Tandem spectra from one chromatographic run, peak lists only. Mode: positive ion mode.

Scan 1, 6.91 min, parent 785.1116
{"mz_values": [184.0732, 185.0769, 625.5229, 760.5945, 761.5828, 782.5603, 783.5729], "intensity_values": [1000, 77, 31, 106, 90, 125, 67]}

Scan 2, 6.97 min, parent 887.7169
{"mz_values": [184.0728, 786.6009, 787.6019, 788.6094, 887.7171], "intensity_values": [102, 1000, 70, 47, 79]}

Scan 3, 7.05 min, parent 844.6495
{"mz_values": [184.0741, 786.6031, 844.6530], "intensity_values": [111, 1000, 275]}

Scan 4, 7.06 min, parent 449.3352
{"mz_values": [59.0635, 350.3468, 449.3378], "intensity_values": [668, 77, 1000]}

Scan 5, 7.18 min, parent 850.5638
{"mz_values": [184.0733, 762.5999, 763.6044, 791.4993], "intensity_values": [474, 146, 1000, 149]}

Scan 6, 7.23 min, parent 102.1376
{"mz_values": [58.0683, 60.0475, 60.0842, 74.0981], "intensity_values": [55, 1000, 790, 30]}

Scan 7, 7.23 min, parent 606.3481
{"mz_values": [147.1171, 159.0808, 193.0412, 205.0417, 213.1643, 214.1674, 215.1435, 216.1468, 223.0521, 224.0555, 225.0686, 241.0641, 242.0652, 243.1753, 244.1785, 271.2054, 272.2097, 279.1152, 280.1186, 297.1257, 298.1296, 305.0335, 335.1769, 336.1822, 343.0855, 344.0915, 361.0963, 362.1003, 400.1543, 418.1637, 438.1335, 493.1915, 494.1932, 549.2589, 550.2549, 604.3849], "intensity_values": [43, 63, 49, 48, 60, 58, 146, 115, 401, 200, 43, 103, 45, 67, 76, 278, 397, 1000, 818, 150, 120, 42, 576, 783, 115, 113, 80, 57, 52, 44, 61, 67, 182, 46, 315, 55]}

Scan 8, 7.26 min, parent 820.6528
{"mz_values": [184.0734, 762.5997], "intensity_values": [179, 1000]}

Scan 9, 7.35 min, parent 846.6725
{"mz_values": [184.0732, 788.6161, 846.6669], "intensity_values": [110, 1000, 217]}

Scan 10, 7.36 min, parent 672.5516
{"mz_values": [135.1200, 147.1166, 189.1651, 201.1609, 203.1795, 217.1959, 225.1580, 249.2142, 295.2389, 301.2656, 313.2484, 313.2635, 325.2738, 337.2754, 339.2904, 373.2774, 375.2861, 375.3090, 387.2892, 537.4929, 637.5094, 637.5345, 655.5280, 672.5563], "intensity_values": [32, 13, 13, 16, 20, 16, 28, 15, 24, 33, 19, 21, 207, 128, 64, 118, 49, 14, 89, 27, 163, 50, 383, 1000]}

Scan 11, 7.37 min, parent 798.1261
{"mz_values": [146.9801, 184.0714, 185.0776, 492.3354, 579.5333, 601.5084, 602.5225, 605.5388, 606.5515, 624.5769, 627.5282, 627.5505, 628.5397, 650.5754, 656.5487, 656.5779, 725.5114, 725.5336, 726.5142, 751.5237, 751.5656, 752.5324, 762.5965, 774.5994, 782.5640, 783.5692, 784.5876, 785.5808, 785.6164, 785.6762, 788.6138, 789.6171, 790.6178], "intensity_values": [42, 336, 46, 69, 45, 146, 38, 53, 53, 31, 43, 31, 31, 79, 44, 79, 42, 41, 167, 198, 38, 97, 241, 73, 43, 35, 1000, 503, 176, 65, 578, 302, 127]}

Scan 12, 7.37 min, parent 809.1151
{"mz_values": [146.9809, 184.0730, 262.2547, 504.3536, 506.3572, 507.3586, 605.5474, 610.5939, 624.5713, 625.5199, 625.5732, 627.5519, 650.5627, 650.5908, 748.5391, 748.5757, 749.5267, 749.5563, 750.5051, 751.5098, 762.6196, 774.5653, 784.5673, 784.5939, 785.5775, 788.5850, 788.6173, 788.6492, 789.5951, 789.6121, 790.6447, 790.6791, 806.0106, 806.5737, 807.5712, 807.6016], "intensity_values": [103, 1000, 61, 328, 170, 85, 116, 93, 165, 703, 82, 94, 72, 96, 297, 64, 754, 77, 52, 207, 281, 79, 64, 679, 442, 159, 291, 53, 53, 159, 238, 80, 53, 80, 54, 277]}

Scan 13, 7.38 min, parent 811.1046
{"mz_values": [125.0001, 146.9814, 184.0731, 605.5518, 627.5311, 628.5375, 751.5211, 752.5254, 774.5782, 788.6161, 789.6211, 811.0984], "intensity_values": [39, 58, 1000, 132, 371, 56, 555, 105, 35, 144, 41, 241]}

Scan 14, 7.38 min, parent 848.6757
{"mz_values": [184.0729, 789.4836, 789.6168, 790.6241, 810.5965], "intensity_values": [181, 50, 131, 1000, 33]}

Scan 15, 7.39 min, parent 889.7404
{"mz_values": [184.0735, 788.6134, 789.6241, 790.6113, 889.7336], "intensity_values": [145, 1000, 41, 31, 54]}

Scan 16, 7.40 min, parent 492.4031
{"mz_values": [60.0826, 100.1136, 101.1159, 102.1290, 149.0214, 167.0359, 251.0437, 307.1111, 363.1718, 419.2368, 475.3016, 492.4016], "intensity_values": [34, 107, 50, 1000, 59, 31, 67, 71, 171, 151, 250, 596]}

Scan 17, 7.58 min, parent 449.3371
{"mz_values": [59.0634, 350.3514, 410.3105, 419.3125, 449.3369], "intensity_values": [598, 35, 34, 213, 1000]}

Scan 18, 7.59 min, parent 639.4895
{"mz_values": [67.0661, 249.1429, 263.2315, 283.2599, 283.2767, 311.2938, 312.2992, 337.2771, 338.2438, 338.2775, 338.3057, 339.2888, 340.2858, 340.3128, 341.2955, 342.2997, 562.4544, 601.5305, 602.5417, 604.5276, 622.3121, 622.5181, 622.5406, 639.4991], "intensity_values": [23, 14, 14, 48, 24, 37, 15, 16, 18, 110, 12, 101, 105, 12, 119, 45, 20, 37, 16, 363, 83, 16, 110, 1000]}

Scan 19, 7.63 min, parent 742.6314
{"mz_values": [100.1126, 164.0138, 177.1604, 352.3548, 352.3713, 391.2882, 469.3539, 551.5074, 576.5025, 579.5323, 598.4822, 598.5073, 601.5177, 638.4762, 641.4692, 641.5085, 660.4617, 682.4832, 683.4873, 699.4970, 707.5141, 742.6324], "intensity_values": [179, 25, 9, 37, 10, 17, 28, 10, 24, 53, 16, 16, 16, 22, 17, 164, 17, 108, 23, 63, 58, 1000]}

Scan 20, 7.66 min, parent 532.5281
{"mz_values": [115.0218, 143.0158, 151.0968, 161.0286, 329.2142, 333.3110, 403.2320, 515.3656, 515.4139, 532.5321], "intensity_values": [47, 285, 128, 47, 389, 30, 41, 37, 1000, 265]}

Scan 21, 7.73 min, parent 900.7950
{"mz_values": [184.0728, 813.6800, 900.7861], "intensity_values": [130, 1000, 179]}

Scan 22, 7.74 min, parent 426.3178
{"mz_values": [86.1014, 88.1076, 100.1141, 101.0583, 118.9184, 121.0977, 136.9340, 162.9481, 184.0766, 222.0164, 264.2685, 294.1988, 307.2027, 409.2000, 417.3133, 426.3205], "intensity_values": [6, 6, 39, 6, 13, 9, 12, 126, 11, 71, 101, 7, 11, 8, 131, 1000]}

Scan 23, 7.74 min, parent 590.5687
{"mz_values": [71.0901, 89.0613, 133.0865, 195.1250, 200.2364, 310.3101, 328.3113, 377.3277, 573.3907, 573.4202, 590.5732], "intensity_values": [12, 29, 53, 214, 68, 85, 71, 42, 26, 26, 1000]}

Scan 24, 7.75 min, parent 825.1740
{"mz_values": [184.0720, 390.3808, 509.8521, 613.6212, 631.6208, 652.6033, 653.5925, 653.6269, 750.5673, 776.5884, 776.6077, 777.6013, 809.6382, 813.6871, 814.6927, 819.6290, 819.6695, 825.1716], "intensity_values": [431, 30, 44, 33, 30, 185, 50, 53, 60, 127, 87, 259, 68, 1000, 780, 44, 41, 979]}

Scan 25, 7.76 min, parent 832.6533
{"mz_values": [184.0735, 517.8491, 612.6044, 627.5455, 630.6189, 649.5186, 652.6277, 670.6354, 691.6134, 762.5419, 766.5364, 773.5079, 774.5998, 774.6448, 792.5681, 803.1266, 832.6547], "intensity_values": [22, 8, 33, 14, 32, 117, 24, 43, 14, 5, 6, 148, 8, 37, 9, 40, 1000]}

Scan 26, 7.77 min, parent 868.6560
{"mz_values": [184.0735, 810.6001, 868.6602], "intensity_values": [126, 1000, 758]}

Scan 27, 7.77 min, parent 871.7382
{"mz_values": [184.0734, 813.6862, 871.7355], "intensity_values": [149, 1000, 174]}

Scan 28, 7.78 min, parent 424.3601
{"mz_values": [88.1148, 89.0591, 133.0852, 177.1086, 195.1185, 239.1505, 325.2887, 341.1808, 389.3130, 407.2950, 407.3394], "intensity_values": [50, 158, 180, 55, 36, 1000, 30, 34, 55, 39, 459]}

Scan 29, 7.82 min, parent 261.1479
{"mz_values": [81.0681, 88.1115, 98.9776, 99.9752, 140.0000, 141.0385, 158.9949, 159.0305, 160.0319, 201.0638], "intensity_values": [271, 94, 1000, 502, 357, 716, 380, 127, 382, 285]}

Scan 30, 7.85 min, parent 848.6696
{"mz_values": [184.0731, 790.6328], "intensity_values": [199, 1000]}

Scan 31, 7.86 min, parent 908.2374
{"mz_values": [147.0677, 207.0299, 223.0631, 250.9700, 266.9975, 281.0515, 297.0866, 299.0591, 341.0149, 355.0699, 371.1038, 415.0425, 429.0903, 445.1195, 447.0786, 503.1074, 519.1372, 521.1111, 776.5812, 835.6839, 836.6614, 847.6035, 877.1402, 878.0914, 878.1343, 908.2347], "intensity_values": [5, 5, 24, 6, 20, 45, 18, 6, 54, 163, 137, 6, 93, 120, 8, 14, 12, 11, 5, 7, 8, 5, 8, 8, 8, 1000]}

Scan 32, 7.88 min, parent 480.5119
{"mz_values": [88.1127, 89.1173, 90.1163, 149.0219, 256.2637, 284.3022, 411.3152, 420.3176, 463.3885, 478.9916, 480.5149], "intensity_values": [374, 114, 23, 13, 13, 32, 58, 87, 18, 18, 1000]}

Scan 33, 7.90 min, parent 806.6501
{"mz_values": [184.0728, 387.2911, 413.2621, 414.2736, 420.3258, 507.3692, 577.5095, 623.4948, 643.5975, 665.5927, 747.4968, 748.6381, 806.6454], "intensity_values": [239, 67, 14, 26, 30, 12, 18, 26, 17, 66, 31, 13, 1000]}

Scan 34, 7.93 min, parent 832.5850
{"mz_values": [184.0736, 627.5264, 649.5176, 773.5065, 803.1177, 829.9312, 829.9871, 832.5745], "intensity_values": [69, 58, 585, 905, 67, 40, 62, 1000]}

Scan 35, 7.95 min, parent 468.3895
{"mz_values": [89.0598, 133.0859, 177.1150, 261.1664, 283.1723, 451.3527, 451.3700, 451.4410, 468.3835], "intensity_values": [103, 105, 51, 20, 514, 170, 76, 34, 1000]}

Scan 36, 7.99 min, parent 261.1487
{"mz_values": [98.9746, 101.0102, 109.1013, 141.0440, 159.0368, 201.0600], "intensity_values": [973, 334, 173, 985, 523, 1000]}

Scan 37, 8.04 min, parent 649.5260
{"mz_values": [59.0624, 88.1143, 262.2632, 264.2613, 266.2712, 281.2679, 284.2843, 562.4005, 630.6187, 631.5778, 631.6124, 649.5289], "intensity_values": [36, 108, 28, 38, 42, 58, 29, 657, 29, 44, 302, 1000]}

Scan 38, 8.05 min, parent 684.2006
{"mz_values": [147.0657, 207.0325, 221.0846, 266.9998, 281.0529, 295.1033, 324.9874, 341.0186, 355.0707, 400.9845, 429.0893, 489.0572, 684.2027], "intensity_values": [20, 37, 65, 32, 41, 18, 11, 241, 156, 34, 361, 12, 1000]}

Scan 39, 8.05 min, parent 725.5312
{"mz_values": [59.0634, 335.1347, 413.2636, 578.5178, 643.5309, 643.5754, 665.4458, 665.5186], "intensity_values": [170, 214, 103, 55, 1000, 58, 107, 48]}

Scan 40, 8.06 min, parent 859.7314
{"mz_values": [184.0742, 469.3324, 640.5986, 758.5671, 764.6009, 800.5197, 801.6801, 823.6710, 859.7319], "intensity_values": [186, 32, 50, 55, 68, 33, 1000, 83, 365]}

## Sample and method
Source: Rattus norvegicus
Run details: sex: Female; treatment: untrained control; time: 106 week of age; strain: low responder to training (LRT); material: plasma; method: RP LC-QTOF
Dataset: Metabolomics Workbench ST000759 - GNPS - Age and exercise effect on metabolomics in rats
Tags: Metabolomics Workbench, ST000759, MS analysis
